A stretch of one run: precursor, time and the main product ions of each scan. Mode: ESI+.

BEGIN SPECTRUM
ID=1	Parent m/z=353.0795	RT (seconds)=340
m/z,int
93.075,580
97.975,572
105.032,492
118.076,484
119.090,500
149.128,701
163.116,604
165.133,467
173.133,717
189.040,532
198.079,492
233.077,612
243.210,846
261.222,999
284.688,475
291.237,492
295.124,475
320.266,507
342.133,475
346.161,500
351.215,918
351.248,790
END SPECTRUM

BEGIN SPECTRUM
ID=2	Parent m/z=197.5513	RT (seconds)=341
m/z,int
85.063,374
100.080,315
101.059,369
105.033,999
106.038,278
109.100,246
113.984,337
115.056,208
124.090,305
138.061,385
154.056,353
156.111,240
157.096,256
160.103,208
160.992,641
170.072,267
171.049,262
175.100,289
178.998,497
181.037,289
195.115,278
196.050,256
END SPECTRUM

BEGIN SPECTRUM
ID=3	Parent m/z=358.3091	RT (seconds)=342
m/z,int
105.032,114
106.054,55
115.074,53
131.005,65
149.059,206
154.125,64
161.129,56
163.076,157
163.113,56
169.161,59
203.181,58
238.109,54
243.142,54
250.256,58
278.155,58
279.765,55
280.241,64
311.150,56
337.208,54
356.276,75
356.712,74
358.311,999
END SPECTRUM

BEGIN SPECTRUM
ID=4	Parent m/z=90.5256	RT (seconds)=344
m/z,int
79.017,999
80.205,200
88.023,518
88.065,154
END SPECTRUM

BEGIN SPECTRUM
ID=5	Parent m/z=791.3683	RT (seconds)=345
m/z,int
119.084,250
169.100,303
169.121,320
171.118,273
181.106,381
195.117,276
223.152,259
251.181,515
261.179,242
311.200,829
312.203,284
371.218,999
377.239,276
409.259,256
431.241,534
473.279,270
475.275,276
491.264,270
492.268,331
506.275,242
731.348,840
732.355,626
END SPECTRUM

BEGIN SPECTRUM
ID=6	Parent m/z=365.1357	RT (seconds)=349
m/z,int
96.081,94
151.094,94
163.106,166
185.135,103
219.147,88
221.123,96
235.091,85
246.140,106
258.203,100
265.120,85
280.241,101
320.296,90
334.094,91
337.211,84
343.201,84
347.287,138
350.297,158
352.265,96
356.187,93
357.189,97
363.249,88
365.135,999
END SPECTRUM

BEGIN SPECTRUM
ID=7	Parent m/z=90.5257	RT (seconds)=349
m/z,int
79.018,999
87.728,590
88.023,925
END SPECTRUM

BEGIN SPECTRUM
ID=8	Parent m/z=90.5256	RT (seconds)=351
m/z,int
76.515,781
79.024,758
85.520,276
86.028,597
88.024,999
88.549,126
90.526,632
END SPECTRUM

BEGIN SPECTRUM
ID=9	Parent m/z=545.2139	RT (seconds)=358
m/z,int
92.916,68
96.093,58
97.101,62
127.114,58
179.108,80
213.111,80
219.205,68
227.128,70
227.174,64
237.220,59
245.141,80
261.110,999
262.116,154
271.228,80
305.131,67
327.175,74
337.104,194
382.225,61
463.300,71
533.540,61
543.281,100
543.322,152
END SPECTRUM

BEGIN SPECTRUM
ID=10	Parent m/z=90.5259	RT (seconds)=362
m/z,int
88.022,999
90.522,254
END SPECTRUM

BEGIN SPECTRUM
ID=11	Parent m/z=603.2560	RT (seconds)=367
m/z,int
109.100,39
185.045,40
259.111,62
261.109,999
262.115,239
265.143,43
302.140,38
324.684,46
340.209,39
365.136,785
366.137,210
400.239,48
424.327,41
440.301,41
443.332,45
457.291,40
582.334,52
585.384,45
587.383,51
588.344,39
599.707,43
601.394,45
END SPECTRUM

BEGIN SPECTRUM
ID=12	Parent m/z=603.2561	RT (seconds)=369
m/z,int
97.107,40
109.063,49
149.063,39
159.073,41
233.193,45
259.091,56
261.110,977
262.112,185
263.121,60
265.136,46
295.104,38
365.135,999
366.138,250
367.140,71
370.079,41
376.266,41
399.227,61
417.151,41
425.342,115
440.296,38
467.281,40
601.389,53
END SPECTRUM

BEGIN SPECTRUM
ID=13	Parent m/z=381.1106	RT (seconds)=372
m/z,int
81.070,407
95.049,407
121.083,414
144.095,335
147.120,378
149.134,407
151.094,364
157.088,435
157.113,371
159.119,371
170.145,357
175.111,407
180.142,392
199.208,364
225.202,350
244.219,450
247.195,364
271.151,450
343.238,514
361.278,378
365.272,328
381.114,999
END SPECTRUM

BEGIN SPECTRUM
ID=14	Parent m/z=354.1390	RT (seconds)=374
m/z,int
99.081,77
105.034,679
106.036,193
120.011,87
151.111,64
163.076,999
164.077,191
167.147,73
182.042,69
189.001,71
199.041,67
201.047,71
203.144,76
242.108,72
254.082,88
291.230,66
293.122,256
294.118,69
303.065,73
304.075,66
308.239,83
354.138,485
END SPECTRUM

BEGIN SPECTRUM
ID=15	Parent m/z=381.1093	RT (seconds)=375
m/z,int
87.099,171
93.075,188
105.047,268
117.067,188
123.087,205
145.105,211
163.081,184
171.142,194
175.182,151
187.093,198
187.155,158
192.147,158
199.157,218
263.210,161
267.157,168
267.216,151
309.203,161
316.047,164
335.153,201
353.221,174
379.319,181
381.109,999
END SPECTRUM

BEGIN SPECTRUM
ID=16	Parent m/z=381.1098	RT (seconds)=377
m/z,int
95.049,185
107.087,136
121.059,131
147.120,147
149.094,129
163.083,162
185.135,167
199.118,147
211.136,136
213.160,126
225.150,118
240.181,142
254.218,157
269.296,129
321.236,126
341.215,129
347.294,144
356.258,124
363.283,118
364.327,126
379.242,167
381.111,999
END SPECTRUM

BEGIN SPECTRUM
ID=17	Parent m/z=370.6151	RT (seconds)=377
m/z,int
83.088,63
95.087,116
99.041,58
99.078,59
101.061,60
105.033,999
106.036,135
107.050,59
133.100,64
163.076,751
164.079,122
180.979,59
192.969,64
253.015,72
309.092,61
310.102,65
311.053,98
319.292,59
351.258,62
353.274,83
357.049,89
369.106,69
END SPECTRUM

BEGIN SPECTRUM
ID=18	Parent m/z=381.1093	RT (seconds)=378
m/z,int
99.080,298
105.035,335
126.107,521
139.079,323
187.142,354
204.194,341
211.136,385
211.171,310
213.166,310
262.224,310
263.204,329
271.159,304
290.918,304
324.322,323
335.280,316
340.139,329
343.193,323
354.249,298
360.224,341
364.284,416
379.300,273
381.108,999
END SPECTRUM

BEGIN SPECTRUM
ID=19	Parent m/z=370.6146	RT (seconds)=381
m/z,int
97.103,102
104.884,77
105.033,858
106.039,133
112.084,79
118.078,82
133.034,75
147.127,84
163.075,999
164.081,140
179.138,75
189.162,79
208.989,73
253.009,73
311.061,118
317.013,122
331.338,80
337.312,75
351.281,75
353.266,102
368.179,75
368.350,117
END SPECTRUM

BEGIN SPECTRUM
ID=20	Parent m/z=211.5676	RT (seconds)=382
m/z,int
105.033,999
106.040,183
112.989,131
135.108,150
149.060,947
154.073,165
154.095,131
160.093,192
163.074,171
165.049,165
167.122,250
169.085,229
175.148,174
179.006,183
180.007,211
181.003,134
181.038,131
183.160,150
195.107,183
201.080,238
202.083,189
209.071,437
END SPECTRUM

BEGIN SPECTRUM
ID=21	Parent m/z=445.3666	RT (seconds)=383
m/z,int
101.072,610
105.032,586
125.098,407
145.100,515
149.139,419
163.076,921
165.192,449
171.114,736
201.163,461
205.192,431
213.161,557
238.128,443
274.065,437
275.294,490
343.342,544
362.126,443
383.341,544
386.314,413
427.349,700
428.359,508
443.349,520
445.364,999
END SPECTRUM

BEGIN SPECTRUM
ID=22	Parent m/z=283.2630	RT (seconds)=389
m/z,int
111.115,630
115.073,551
137.130,476
143.105,476
149.132,490
163.074,430
163.149,714
167.143,630
171.139,467
209.187,458
220.207,350
227.062,336
245.076,406
247.238,826
248.243,462
263.114,360
265.149,373
265.254,999
266.252,350
267.233,467
273.696,364
283.260,583
END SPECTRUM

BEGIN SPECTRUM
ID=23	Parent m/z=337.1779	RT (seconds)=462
m/z,int
85.117,47
89.078,51
97.118,47
129.131,81
132.124,70
139.142,46
153.170,45
157.152,49
171.174,55
181.197,45
199.217,54
205.126,45
207.253,56
209.233,54
213.236,78
228.256,59
277.270,79
279.277,53
319.309,49
321.380,118
324.260,48
337.177,999
END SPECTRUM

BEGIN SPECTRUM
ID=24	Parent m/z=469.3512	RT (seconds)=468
m/z,int
121.101,125
123.118,115
133.068,84
157.084,119
161.135,108
173.135,81
175.147,79
177.125,83
191.178,89
203.105,84
231.212,95
245.231,80
264.166,98
357.237,81
358.233,93
425.341,222
435.322,121
453.333,683
453.428,81
454.339,230
467.325,156
469.349,999
END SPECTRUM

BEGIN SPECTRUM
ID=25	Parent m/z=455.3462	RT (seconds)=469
m/z,int
111.081,157
121.100,189
135.112,132
137.091,139
137.132,94
149.133,152
153.094,88
175.148,119
177.161,125
191.175,95
200.163,89
213.129,130
217.190,101
233.197,125
255.212,112
421.352,95
435.317,177
437.345,235
438.344,200
439.357,111
453.338,352
455.344,999
END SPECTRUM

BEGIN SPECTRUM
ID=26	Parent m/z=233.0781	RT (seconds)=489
m/z,int
88.074,299
131.090,143
162.064,241
172.100,424
172.127,134
173.099,143
174.125,192
220.742,170
231.238,112
233.077,999
END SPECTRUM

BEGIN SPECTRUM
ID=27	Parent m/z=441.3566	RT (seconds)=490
m/z,int
99.045,75
109.103,123
125.104,84
139.152,74
173.133,90
177.095,73
185.133,93
189.168,143
191.178,80
199.152,76
201.166,74
203.179,135
223.058,75
355.118,74
381.331,80
423.331,138
426.347,119
427.353,90
439.317,164
439.353,232
439.468,77
441.358,999
END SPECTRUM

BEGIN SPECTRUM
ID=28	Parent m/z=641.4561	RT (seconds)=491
m/z,int
121.017,89
125.062,88
141.091,98
147.088,84
161.113,81
171.108,88
186.126,95
195.101,94
201.112,104
204.132,79
220.137,104
223.096,81
285.191,81
319.187,85
365.127,87
427.366,97
439.365,92
483.410,87
582.470,97
638.426,87
639.447,102
641.455,999
END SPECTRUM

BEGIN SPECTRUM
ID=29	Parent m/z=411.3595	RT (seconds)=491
m/z,int
81.069,352
111.124,410
124.123,341
125.131,335
133.103,485
157.088,427
169.104,335
177.166,999
190.173,335
200.104,393
203.181,335
225.168,578
233.212,439
251.206,341
255.209,508
271.243,358
275.273,439
331.410,439
339.309,393
376.324,352
385.366,519
411.363,838
END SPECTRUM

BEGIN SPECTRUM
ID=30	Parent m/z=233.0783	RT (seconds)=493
m/z,int
87.046,303
87.116,104
90.977,236
149.104,141
158.087,191
171.858,195
172.100,684
174.110,166
187.115,116
193.892,91
233.077,999
END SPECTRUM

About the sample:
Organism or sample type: Homo sapiens
Instrument: maXis (Bruker Daltonics maXis series)
Preparation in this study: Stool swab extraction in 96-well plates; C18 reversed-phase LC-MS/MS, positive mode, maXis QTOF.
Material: human stool
Project: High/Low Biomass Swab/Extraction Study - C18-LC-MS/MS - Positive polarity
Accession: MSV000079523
